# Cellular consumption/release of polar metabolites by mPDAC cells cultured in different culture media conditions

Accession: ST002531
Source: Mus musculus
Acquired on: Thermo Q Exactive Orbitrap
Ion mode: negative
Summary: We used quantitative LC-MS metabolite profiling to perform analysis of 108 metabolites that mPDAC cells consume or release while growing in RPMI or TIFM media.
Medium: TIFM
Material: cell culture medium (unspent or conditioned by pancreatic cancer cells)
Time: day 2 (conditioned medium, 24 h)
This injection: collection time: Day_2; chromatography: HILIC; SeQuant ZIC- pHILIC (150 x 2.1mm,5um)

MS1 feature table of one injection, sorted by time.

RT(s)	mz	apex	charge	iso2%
573	341.152	4.5e4	-	-
573	378.153	2.8e4	-	-
573	581.234	2.5e4	-	-
573	238.042	2.2e4	-	-
574	214.046	6.9e4	-	-
574	676.329	4.6e4	-	-
574	572.270	4.2e4	-	-
574	157.052	3.0e4	-	-
576	366.112	2.2e5	-	-
576	316.148	2.2e5	-	-
576	85.030	8.1e4	-	-
576	195.081	6.7e4	-	-
576	94.973	3.9e4	-	-
576	125.025	3.8e4	-	-
576	171.068	3.1e4	-	-
576	215.002	2.7e4	-	-
576	132.031	2.5e4	-	-
576	115.973	2.1e4	-	-
577	139.986	1.7e5	-	-
577	94.978	1.4e5	-	-
577	372.133	1.4e5	-	-
577	289.052	8.7e4	-	-
577	282.036	6.4e4	-	-
577	159.470	6.2e4	-	-
577	545.256	5.5e4	-	-
577	274.126	4.4e4	-	-
577	160.028	3.8e4	-	-
577	698.307	3.6e4	-	-
577	144.039	3.3e4	-	-
577	358.109	2.2e4	-	-
578	283.116	2.5e5	1	-
578	149.047	1.4e5	-	-
578	141.992	1.0e5	-	-
578	268.106	9.1e4	-	-
578	276.105	8.1e4	-	-
578	463.097	5.6e4	-	-
578	165.042	4.7e4	-	-
578	275.120	4.4e4	-	-
578	469.117	3.8e4	-	-
578	362.011	3.6e4	-	-
